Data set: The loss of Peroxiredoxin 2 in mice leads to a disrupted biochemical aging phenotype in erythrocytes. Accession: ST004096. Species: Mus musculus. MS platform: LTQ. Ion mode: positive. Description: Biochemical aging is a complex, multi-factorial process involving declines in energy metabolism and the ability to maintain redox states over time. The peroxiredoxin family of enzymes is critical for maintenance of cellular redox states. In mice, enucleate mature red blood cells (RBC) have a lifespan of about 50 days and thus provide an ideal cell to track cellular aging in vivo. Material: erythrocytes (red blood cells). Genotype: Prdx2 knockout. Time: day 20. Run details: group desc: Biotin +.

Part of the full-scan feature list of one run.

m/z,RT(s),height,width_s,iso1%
148.1,31,2.0e5,2,-
129.1,31,7.0e4,2,-
145.1,31,6.9e4,2,-
151.0,32,1.2e5,4,-
105.0,33,7.9e4,4,-
147.2,34,1.6e5,2,-
446.8,36,6.6e4,5,13
378.8,37,1.0e5,5,-
417.3,37,7.2e4,5,-
598.6,38,9.2e4,4,19
766.5,38,8.7e4,3,27
782.4,38,8.5e4,3,32
190.9,38,7.8e5,3,3
123.0,38,6.3e5,4,-
168.8,38,4.1e5,3,-
258.8,38,4.0e5,4,5
326.7,38,3.4e5,4,6
274.9,38,3.0e5,3,6
342.7,38,3.0e5,3,7
242.9,38,3.0e5,4,-
478.7,38,2.5e5,4,12
206.9,38,2.3e5,4,9
410.7,38,2.1e5,4,8
494.6,38,1.9e5,3,12
462.7,38,1.7e5,5,8
546.6,38,1.7e5,4,14
562.6,38,1.7e5,3,20
630.5,38,1.6e5,3,19
426.6,38,1.5e5,3,7
614.5,38,1.4e5,3,16
578.5,38,1.4e5,3,15
714.4,38,1.3e5,3,31
698.5,38,1.2e5,3,33
358.7,38,1.2e5,4,12
646.5,38,1.1e5,3,24
125.0,38,9.5e4,4,-
290.8,38,8.7e4,3,3
510.6,38,7.8e4,3,-
834.4,38,7.5e4,2,24
850.4,38,7.2e4,3,44
